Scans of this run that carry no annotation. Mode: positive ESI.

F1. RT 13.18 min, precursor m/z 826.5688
LARGE: m/z 335.259,613.480,529.390
MEDIUM: m/z 261.222,269.175,333.245,149.131,614.488,337.274,336.265,259.206,489.361,159.117,595.471

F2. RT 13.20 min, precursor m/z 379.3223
LARGE: m/z 319.299,195.176,213.185,379.325,109.102,177.165,361.311,121.103,95.086,123.117
MEDIUM: m/z 81.071,147.117,99.081,135.115

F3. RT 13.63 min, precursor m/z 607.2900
LARGE: m/z 607.296
MEDIUM: m/z 313.185
SMALL: m/z 177.056,167.113,133.065,571.422,426.394,107.086,295.176,259.210,97.099,547.285,133.100,165.129

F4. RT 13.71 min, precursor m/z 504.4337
LARGE: m/z 469.407
MEDIUM: m/z 451.393,470.407,487.381,230.149,468.380,229.145,314.282
SMALL: m/z 123.117,273.223,239.169,147.117,433.391,161.132

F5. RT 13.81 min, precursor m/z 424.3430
LARGE: m/z 179.109,407.320
MEDIUM: m/z 408.322,180.111,161.098
SMALL: m/z 197.119,135.118,191.182,133.102

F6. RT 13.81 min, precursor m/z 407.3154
LARGE: m/z 179.109
MEDIUM: m/z 407.320,161.098
SMALL: m/z 180.112,133.101,197.119,135.119,107.086

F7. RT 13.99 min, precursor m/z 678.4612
LARGE: m/z 519.369,520.374,678.470
MEDIUM: m/z 573.412
SMALL: m/z 263.129,608.421,521.380,574.424,631.423,607.437,632.428,518.357,533.382,335.151

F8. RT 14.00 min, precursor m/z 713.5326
LARGE: m/z 181.125,121.104,95.083,191.142,425.387,165.127,95.048,191.178,155.107,225.148,209.158,97.063,365.288,147.118

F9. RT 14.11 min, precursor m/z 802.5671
LARGE: m/z 313.276,589.488,259.208
MEDIUM: m/z 507.409,333.245,467.376,349.241,275.203,590.488,314.277,229.146,161.135,587.476
SMALL: m/z 508.413

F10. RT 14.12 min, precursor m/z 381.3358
LARGE: m/z 95.087,109.102,121.101,135.118,381.341,97.102,83.087,177.167,123.118,81.070
MEDIUM: m/z 111.117,321.320,223.207,195.175

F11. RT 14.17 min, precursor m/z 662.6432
LARGE: m/z 338.346
MEDIUM: m/z 321.318,339.349
SMALL: m/z 423.365,303.309

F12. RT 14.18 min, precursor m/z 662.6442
LARGE: m/z 338.346
MEDIUM: m/z 321.319,339.347
SMALL: m/z 303.307

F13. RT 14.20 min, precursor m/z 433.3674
LARGE: m/z 433.372,397.352,167.072
MEDIUM: m/z 379.341,398.356,415.363
SMALL: m/z 399.363,363.328,380.342,125.062,369.357,159.119,157.102,147.121

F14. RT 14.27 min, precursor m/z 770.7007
LARGE: m/z 397.350,379.340
MEDIUM: m/z 415.362,398.355,433.371
SMALL: m/z 380.344,369.356,338.343,416.364

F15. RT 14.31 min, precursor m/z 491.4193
LARGE: m/z 475.399,455.376,473.402,123.122,456.399
MEDIUM: m/z 145.031,405.348,151.108,456.412,159.117,474.363,431.357,456.354,191.183

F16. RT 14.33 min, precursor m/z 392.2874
LARGE: m/z 149.026
MEDIUM: m/z 167.036,150.029
SMALL: m/z 168.039

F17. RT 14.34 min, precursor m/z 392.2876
LARGE: m/z 149.026
MEDIUM: m/z 167.036,150.029
SMALL: m/z 168.039

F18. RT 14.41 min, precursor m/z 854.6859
LARGE: m/z 391.288,149.025,429.376
MEDIUM: m/z 167.037,279.161,411.366,464.414,113.133,392.290,261.152
SMALL: m/z 430.379,412.371,150.025,393.354

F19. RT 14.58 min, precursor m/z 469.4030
LARGE: m/z 469.409
MEDIUM: m/z 235.172
SMALL: m/z 369.320,236.175,351.305,189.164,215.183,451.392,233.190,119.089,147.117,227.182,163.148,175.150

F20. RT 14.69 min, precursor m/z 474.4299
LARGE: m/z 439.399,457.409,247.209,397.352
MEDIUM: m/z 259.208,191.182,229.198,379.340,440.403,458.410,141.129,149.132,123.121,175.150

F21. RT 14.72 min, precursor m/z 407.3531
LARGE: m/z 347.334,389.343,109.102,99.081,95.087,135.118
MEDIUM: m/z 191.182,348.340,149.133,147.119,123.117,81.071,205.199,223.210

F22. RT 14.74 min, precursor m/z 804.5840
LARGE: m/z 313.278,591.501,335.263
MEDIUM: m/z 507.410,261.225,467.380,314.280,573.494,269.180,351.252,592.507,441.376,239.240
SMALL: m/z 243.217

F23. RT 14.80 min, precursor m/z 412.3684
LARGE: m/z 412.374,397.350
MEDIUM: m/z 394.361,384.343,398.354,395.370,393.361,353.343,335.334
SMALL: m/z 275.275,157.105,171.119,159.118,158.111

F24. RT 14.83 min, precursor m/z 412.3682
LARGE: m/z 412.373,397.351
MEDIUM: m/z 394.363,384.343,398.353
SMALL: m/z 395.365,353.344,393.354,211.150,159.118,135.119,335.336,157.101,158.111

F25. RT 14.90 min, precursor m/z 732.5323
LARGE: m/z 257.132,258.118
MEDIUM: m/z 341.311,495.405,191.181,225.151,697.514
SMALL: m/z 229.144,441.378,203.181,423.366,135.116,732.542,273.129

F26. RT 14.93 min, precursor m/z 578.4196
LARGE: m/z 439.362,191.182
MEDIUM: m/z 249.189,203.184,440.365,343.268,189.163,205.202,235.170,217.199
SMALL: m/z 247.173,163.149,231.213,393.356

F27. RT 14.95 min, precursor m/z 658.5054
LARGE: m/z 183.104,165.092
MEDIUM: m/z 99.045,441.376,313.276
SMALL: m/z 147.082,184.107,141.092,259.210,123.082,83.050,95.086,93.072,101.060

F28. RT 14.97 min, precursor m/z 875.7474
LARGE: m/z 411.367
MEDIUM: m/z 393.357,429.378,412.370,447.389
SMALL: m/z 394.358,383.370

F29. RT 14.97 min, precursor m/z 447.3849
LARGE: m/z 411.369,393.357
MEDIUM: m/z 412.371,429.379,394.360
SMALL: m/z 383.372,159.119,173.134,430.381,157.103,317.288

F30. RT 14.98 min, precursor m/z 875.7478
LARGE: m/z 411.368
MEDIUM: m/z 393.357,429.378,412.371,447.388
SMALL: m/z 394.359,383.372,430.380

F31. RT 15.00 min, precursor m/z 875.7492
LARGE: m/z 411.369
MEDIUM: m/z 429.379,393.356,412.371,447.389

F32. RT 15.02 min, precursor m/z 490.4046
LARGE: m/z 411.368,473.386,393.355
MEDIUM: m/z 412.370,455.371,394.357
SMALL: m/z 474.389,472.394,317.290,437.416,383.373,173.136

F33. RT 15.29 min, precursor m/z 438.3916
LARGE: m/z 203.182
MEDIUM: m/z 147.119,204.186
SMALL: m/z 133.103,161.133,438.394,109.103,221.191,95.087,419.359,421.355

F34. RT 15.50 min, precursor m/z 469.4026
LARGE: m/z 469.409,429.379
MEDIUM: m/z 451.399
SMALL: m/z 453.383,411.363,435.365,447.386,452.403,123.119,209.189,265.254,189.168,247.243,433.392

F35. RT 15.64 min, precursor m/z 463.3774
LARGE: m/z 445.374,177.094
MEDIUM: m/z 446.377,427.362,139.077,399.366,403.364,167.073,417.378
SMALL: m/z 289.292,428.366,197.082,137.060,307.304

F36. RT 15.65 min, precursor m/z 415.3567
LARGE: m/z 151.077,415.363
MEDIUM: m/z 191.111,177.093,205.126,149.097
SMALL: m/z 163.078,152.079,219.143,187.116,397.372,97.104,255.199,289.219

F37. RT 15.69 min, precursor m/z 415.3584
LARGE: m/z 151.078,415.363,191.110
MEDIUM: m/z 205.125,177.094,397.370
SMALL: m/z 219.141,165.093,152.081,323.336

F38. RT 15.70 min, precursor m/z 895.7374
LARGE: m/z 415.362,445.374
MEDIUM: m/z 151.077,416.364,446.375,205.126,191.109,139.078,307.302
SMALL: m/z 177.094,289.293,463.387,193.089,97.103

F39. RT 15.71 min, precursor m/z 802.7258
LARGE: m/z 463.385,445.374,340.361
MEDIUM: m/z 177.094,446.378,464.386,139.078,341.366,427.363
SMALL: m/z 307.304,289.292,403.364,167.072,399.370

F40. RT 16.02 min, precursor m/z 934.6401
LARGE: m/z 749.438,527.309,693.372,637.310,471.244,415.182
MEDIUM: m/z 581.248,750.442,805.498,219.178,731.432,583.371,694.374,528.312

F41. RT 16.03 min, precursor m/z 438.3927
LARGE: m/z 175.151,193.161
MEDIUM: m/z 133.104,135.119,176.155
SMALL: m/z 119.087,194.164,438.394,95.089

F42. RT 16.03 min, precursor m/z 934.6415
LARGE: m/z 749.439,527.310,693.375,637.312,471.245,581.247
MEDIUM: m/z 750.442,415.183,805.502,731.426,694.377,583.371,528.313,675.363

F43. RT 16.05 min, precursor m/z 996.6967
LARGE: m/z 313.276,95.086,93.071,145.106,109.101,273.189,131.086,91.056,119.087,107.086,255.175,479.378,233.159,121.102

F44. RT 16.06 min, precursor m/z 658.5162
LARGE: m/z 183.105,313.276
MEDIUM: m/z 441.376,165.094,267.161
SMALL: m/z 229.148,184.107,109.102,467.378,95.087,125.061,314.283,155.109,505.393

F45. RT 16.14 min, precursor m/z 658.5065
LARGE: m/z 183.105
MEDIUM: m/z 441.378,313.276,183.135
SMALL: m/z 425.381,123.119,165.096,267.162,325.298,247.209,183.146,407.382,229.146,133.101

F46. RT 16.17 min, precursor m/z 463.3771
LARGE: m/z 445.374,177.093
MEDIUM: m/z 446.378,427.365,139.077,167.073,399.368,403.364
SMALL: m/z 417.378,137.062,307.305,193.089,178.099,179.073

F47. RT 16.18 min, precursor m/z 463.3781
LARGE: m/z 445.375,177.094
MEDIUM: m/z 446.379,427.364,139.077,399.369,403.363,167.074
SMALL: m/z 417.379,137.062,428.368,197.085,181.090,307.304

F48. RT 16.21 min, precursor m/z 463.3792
LARGE: m/z 445.376,463.386,177.094
MEDIUM: m/z 446.378,427.366,139.078,417.380,399.370
SMALL: m/z 403.363,167.073,307.304,178.097,181.090,165.093

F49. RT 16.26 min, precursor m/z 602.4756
LARGE: m/z 127.077,441.379
MEDIUM: m/z 425.384,247.210,442.383,259.213,229.200,109.103
SMALL: m/z 123.116,83.051,135.118,241.201,215.182,407.368

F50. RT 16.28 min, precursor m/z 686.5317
LARGE: m/z 211.137,193.124,441.378
MEDIUM: m/z 135.083,111.083,407.369,147.120,109.101,135.121,442.387,203.182,129.097,177.133,149.133

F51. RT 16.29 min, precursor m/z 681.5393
LARGE: m/z 123.117,95.051,95.088,133.104,407.243,119.090,177.057,479.388,203.185
MEDIUM: m/z 107.085,147.121,161.136,109.101,408.247

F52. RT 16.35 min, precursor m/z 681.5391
LARGE: m/z 123.120,407.243,81.072
MEDIUM: m/z 408.262,313.184,95.051,123.087,161.132,123.103,119.088,185.135,123.047,221.157,165.130

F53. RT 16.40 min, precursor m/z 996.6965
LARGE: m/z 996.708,479.380,121.103,81.072,313.279,149.099,159.119,91.054,93.070,149.135,85.067,95.088,133.103,147.119

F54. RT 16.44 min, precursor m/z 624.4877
LARGE: m/z 277.184,313.278,589.458,351.222
MEDIUM: m/z 259.210,333.249,137.063,590.464,147.118,249.188,295.195,241.200
SMALL: m/z 161.136,571.482

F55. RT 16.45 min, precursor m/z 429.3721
LARGE: m/z 165.094
MEDIUM: m/z 163.114,205.126
SMALL: m/z 191.110,219.141,177.094,233.157,175.114,411.367,166.096,303.236,149.099,289.222,401.346

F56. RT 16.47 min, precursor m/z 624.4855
LARGE: m/z 277.184,313.279,589.459,259.210,351.221
MEDIUM: m/z 333.247,590.464,137.062,249.189,278.188,314.282,241.199,571.478,147.120

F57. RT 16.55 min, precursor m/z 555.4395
LARGE: m/z 527.453
MEDIUM: m/z 431.392,528.456,177.058,195.067
SMALL: m/z 403.403,137.061,432.400,81.072,536.506

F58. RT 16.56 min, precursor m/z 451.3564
LARGE: m/z 187.079
MEDIUM: m/z 185.099,433.352,227.112,241.125,225.132,197.100,188.082,211.114
SMALL: m/z 199.079,213.098,255.142,111.120,171.085

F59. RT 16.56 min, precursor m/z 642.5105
LARGE: m/z 167.110,149.098
MEDIUM: m/z 107.087,131.088,441.380
SMALL: m/z 573.499,168.114,109.067,79.056,341.287,313.279,150.104

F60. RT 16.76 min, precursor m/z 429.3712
LARGE: m/z 165.094
MEDIUM: m/z 163.114
SMALL: m/z 123.047,411.365,97.105,413.398,205.126,412.387,219.140,111.122,177.095,109.107,153.168,191.109

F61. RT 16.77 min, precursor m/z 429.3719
LARGE: m/z 165.094
MEDIUM: m/z 123.046,163.115,413.386,205.127
SMALL: m/z 393.415,111.119,166.097,191.112,219.142,411.386,179.110,97.104,159.123

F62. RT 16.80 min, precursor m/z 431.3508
LARGE: m/z 167.073
MEDIUM: m/z 207.105,193.090,165.093,151.078,221.123,168.078,413.346
SMALL: m/z 217.126,177.093,181.088,203.110,179.072,95.089

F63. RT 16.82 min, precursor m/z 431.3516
LARGE: m/z 167.074
MEDIUM: m/z 207.106,221.122,193.089,151.078,413.350,165.093
SMALL: m/z 203.110,165.057,235.137,177.094,181.088,179.073,217.127

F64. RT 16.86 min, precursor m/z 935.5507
LARGE: m/z 607.266
MEDIUM: m/z 552.249,918.579,608.283,637.279
SMALL: m/z 93.071,625.264,109.104,441.383,203.147,413.312,638.319,579.282,638.287

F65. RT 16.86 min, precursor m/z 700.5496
LARGE: m/z 225.153,135.083
MEDIUM: m/z 191.146,133.104,173.136,149.099,341.311
SMALL: m/z 107.087,131.088,441.385,226.157,207.143,93.072,105.071

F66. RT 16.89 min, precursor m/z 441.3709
LARGE: m/z 203.183,191.183,135.119,407.375,121.103,149.137,137.136,119.087,161.135,205.198,133.106,423.373,201.167,95.087

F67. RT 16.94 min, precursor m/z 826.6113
LARGE: m/z 351.222
MEDIUM: m/z 211.135,352.223,467.387,333.215,826.620,441.384,395.255
SMALL: m/z 315.205,109.102,251.168,273.190,119.088,121.106

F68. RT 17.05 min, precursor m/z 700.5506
LARGE: m/z 225.153,135.083
MEDIUM: m/z 191.146,173.136,133.104,441.380,226.155
SMALL: m/z 149.099,93.071,131.088,147.118

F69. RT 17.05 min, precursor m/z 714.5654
LARGE: m/z 425.386,203.183
MEDIUM: m/z 443.395,189.167,407.377,191.185,217.199,109.103,135.120,426.389,149.135,127.114,147.120,121.102

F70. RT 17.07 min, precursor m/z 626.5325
LARGE: m/z 313.280,335.264,261.227
MEDIUM: m/z 573.499,243.216,591.509,314.282,149.134,163.151,336.265,262.233
SMALL: m/z 317.255,574.502,177.167

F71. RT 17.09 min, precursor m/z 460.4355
LARGE: m/z 425.407,351.368,443.417
MEDIUM: m/z 426.412,333.356,97.103,111.119,444.422,352.371
SMALL: m/z 109.103,369.377,95.087,125.135,425.461

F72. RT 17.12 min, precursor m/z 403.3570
LARGE: m/z 137.062
MEDIUM: m/z 151.076,193.126,179.112,221.157,85.104
SMALL: m/z 109.066,207.145,138.063,333.284,149.103,125.060,263.199,163.150

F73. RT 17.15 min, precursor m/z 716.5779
LARGE: m/z 471.355,177.168
MEDIUM: m/z 193.125,435.336,453.343,121.103,163.115,147.119,241.150,472.362,135.120,191.148,137.100,219.181

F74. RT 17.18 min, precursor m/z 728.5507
LARGE: m/z 441.382,407.373,165.057
MEDIUM: m/z 253.184,442.382,325.297,149.135,457.376,297.263,109.104,251.169,191.182,271.159,203.184

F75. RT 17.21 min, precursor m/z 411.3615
LARGE: m/z 121.067
MEDIUM: m/z 147.083,165.168,161.099,135.083,111.118,257.194,123.120,109.103
SMALL: m/z 179.183,97.103,95.087,137.135,175.115

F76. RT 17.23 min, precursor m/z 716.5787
LARGE: m/z 699.571,681.556,453.346,471.353
MEDIUM: m/z 700.571,435.333,241.150,682.559,472.362,233.161,95.086,127.112,441.396,121.103

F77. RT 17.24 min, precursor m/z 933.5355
LARGE: m/z 605.249,636.271,550.235,637.261
MEDIUM: m/z 235.172,441.349,607.233,522.238,191.152,606.240,117.096,191.111,175.153,551.220

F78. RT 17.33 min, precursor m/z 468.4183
LARGE: m/z 451.402,365.327
MEDIUM: m/z 243.177,452.405,433.393,203.145,235.248,366.330,173.136
SMALL: m/z 339.274,227.184,311.242,297.229,293.232

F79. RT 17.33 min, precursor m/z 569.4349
LARGE: m/z 109.103
MEDIUM: m/z 127.114,177.167,203.184,119.088,147.119,145.103,157.104,221.156,133.103,209.139,121.105,197.136
SMALL: m/z 95.087

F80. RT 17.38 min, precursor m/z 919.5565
LARGE: m/z 622.293,536.250
MEDIUM: m/z 411.368,591.275,623.295,609.292,575.295,537.250,593.265,901.563,393.354,902.569,508.252,475.230

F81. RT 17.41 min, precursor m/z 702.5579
LARGE: m/z 227.169,209.158
MEDIUM: m/z 495.415,341.310,127.115,139.115,109.102,225.153,229.149
SMALL: m/z 227.130,496.418,702.566,228.176,173.136

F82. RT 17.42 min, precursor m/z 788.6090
LARGE: m/z 395.374,411.371,412.376,437.423
MEDIUM: m/z 455.433,396.380,413.384,393.359,229.199,149.135,109.103,159.122,299.278,163.154

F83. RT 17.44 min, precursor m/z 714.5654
LARGE: m/z 443.397,225.152,425.385,135.082
MEDIUM: m/z 191.147,441.379,205.199,203.184,173.135,444.397,133.103,217.199,191.181,407.373

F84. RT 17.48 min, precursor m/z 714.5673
LARGE: m/z 225.153,443.398,135.084
MEDIUM: m/z 425.385,191.147,173.135,191.182,205.199,149.098,133.104,88.078,444.401,203.183,441.381

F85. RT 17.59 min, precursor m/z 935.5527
LARGE: m/z 607.264,638.282,917.550,661.336
MEDIUM: m/z 441.380,575.281,147.121,637.272,579.287,552.246,173.115,492.399,608.259,81.032

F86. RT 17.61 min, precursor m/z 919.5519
LARGE: m/z 591.239
MEDIUM: m/z 592.237,531.213,677.301
SMALL: m/z 175.146,609.281,109.103,107.088,591.337,607.275,411.371,266.145,622.281,901.529

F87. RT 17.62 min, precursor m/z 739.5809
LARGE: m/z 308.156
MEDIUM: m/z 438.296,326.166,550.420,309.159
SMALL: m/z 420.284,290.146,662.549,439.297

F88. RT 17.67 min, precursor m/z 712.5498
LARGE: m/z 441.382,203.184
MEDIUM: m/z 442.385,191.184,161.136,135.120,109.103,149.135,95.087,189.167,147.121,121.103,217.198,407.375

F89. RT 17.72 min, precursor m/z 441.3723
LARGE: m/z 191.183,203.184,161.135,147.120,121.105,135.121,149.137,95.087,109.104,217.200,159.120,189.168
MEDIUM: m/z 123.121,423.373

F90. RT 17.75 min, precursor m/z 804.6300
LARGE: m/z 229.200,297.264,411.368,395.382,175.151,231.213
MEDIUM: m/z 421.351,109.103,323.275,135.120,95.089,161.136,227.183,187.154

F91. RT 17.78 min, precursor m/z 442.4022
LARGE: m/z 425.387,407.375,203.183
MEDIUM: m/z 426.390,177.167,189.168,408.379,217.199,191.183
SMALL: m/z 205.199,109.102,95.087,221.195,149.136

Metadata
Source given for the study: eudicotyledons
Acquired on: Maxis II q-TOF
Preparation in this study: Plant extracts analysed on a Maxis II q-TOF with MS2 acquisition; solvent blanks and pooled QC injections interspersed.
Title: Various plant parts
MassIVE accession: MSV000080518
